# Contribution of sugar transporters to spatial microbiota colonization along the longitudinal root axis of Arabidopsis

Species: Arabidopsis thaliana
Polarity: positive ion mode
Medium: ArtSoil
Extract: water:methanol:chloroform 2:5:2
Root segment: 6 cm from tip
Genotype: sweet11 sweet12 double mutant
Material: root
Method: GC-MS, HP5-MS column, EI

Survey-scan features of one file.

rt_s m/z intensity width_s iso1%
795 306.1 4.8e3 2 -
795 156.0 4.5e3 2 -
795 116.0 3.9e3 3 -
795 305.1 3.3e3 2 -
795 143.0 3.0e3 3 -
795 163.0 2.2e3 2 -
795 161.0 2.0e3 2 -
795 222.0 1.7e3 2 -
795 231.1 1.6e3 2 -
795 151.0 1.3e3 3 -
795 170.0 1.3e3 2 -
795 344.1 1.2e3 2 -
795 201.0 1.2e3 3 -
795 271.1 1.2e3 2 -
795 215.0 1.0e3 2 -
795 160.0 1.0e3 3 -
795 208.9 1.0e3 4 -
796 422.2 4.6e3 2 -
796 175.0 3.3e3 3 -
796 171.0 3.3e3 3 -
796 102.0 2.4e3 3 -
796 423.2 2.3e3 2 -
796 135.0 2.2e3 4 -
796 113.0 2.2e3 2 -
796 395.2 2.0e3 2 -
796 158.0 1.8e3 2 -
796 83.0 1.2e3 3 -
796 87.9 1.1e3 4 -
796 247.0 1.0e3 2 -
796 154.0 1.0e3 3 -
796 200.0 8.9e2 3 -
796 98.9 1.3e3 3 -
796 172.0 1.2e3 3 -
796 407.1 1.0e3 2 -
796 142.0 1.0e3 3 -
796 176.0 9.4e2 3 -
796 185.0 9.9e2 5 -
796 186.0 6.0e3 3 19
797 174.1 6.5e3 2 -
798 257.1 2.4e3 3 -
798 188.0 2.1e3 2 -
801 217.0 2.8e3 2 -
802 271.2 1.7e3 2 21
802 66.9 1.5e3 2 -
803 295.0 1.6e3 2 28
805 205.0 3.0e3 3 19
805 217.0 2.5e3 3 -
805 333.0 9.9e2 2 -
805 394.1 1.1e3 2 -
805 235.0 1.0e3 2 26
805 189.0 9.5e2 2 -
805 101.0 3.3e3 3 -
805 88.0 2.0e3 3 -
806 161.0 4.2e3 2 -
806 145.0 1.2e3 2 -
806 162.0 9.1e2 1 -
807 345.0 9.6e2 3 -
808 253.0 9.0e2 2 -
809 129.0 5.8e3 5 -
809 231.1 2.0e3 4 -
809 259.1 3.8e3 3 -
809 349.2 3.2e3 2 24
809 173.0 1.5e3 3 -
810 187.0 9.0e2 3 -
810 171.0 5.9e3 2 20
810 243.1 5.8e3 2 26
810 100.0 3.9e3 2 -
810 186.0 2.8e3 2 -
810 294.0 1.4e3 2 -
810 188.0 9.2e2 2 -
811 99.0 1.1e3 3 -
811 293.1 2.6e3 3 -
811 308.1 1.2e3 2 -
811 292.1 6.9e3 2 -
811 319.1 3.7e3 2 35
811 334.1 3.5e3 2 -
811 189.0 3.3e3 3 -
811 221.0 2.5e3 3 -
811 335.1 1.7e3 2 28
811 430.2 1.4e3 2 37
811 511.2 1.4e3 2 34
811 306.0 1.2e3 2 -
811 331.0 1.1e3 3 36
811 322.0 1.0e3 2 30
811 394.2 4.7e3 2 40
811 307.1 3.3e3 2 -
811 305.1 2.2e3 2 -
811 393.1 1.9e3 2 -
811 277.0 1.2e3 2 -
811 117.0 6.6e3 3 -
811 208.0 1.4e3 4 -
811 341.0 1.3e3 3 -
812 387.1 1.4e3 2 42
812 315.0 3.8e3 2 27
812 211.0 2.7e3 2 -
812 256.0 1.6e3 2 -
812 241.0 1.3e3 1 -
812 328.0 1.1e3 2 -
812 314.0 1.1e3 1 -
812 101.0 4.5e3 3 -
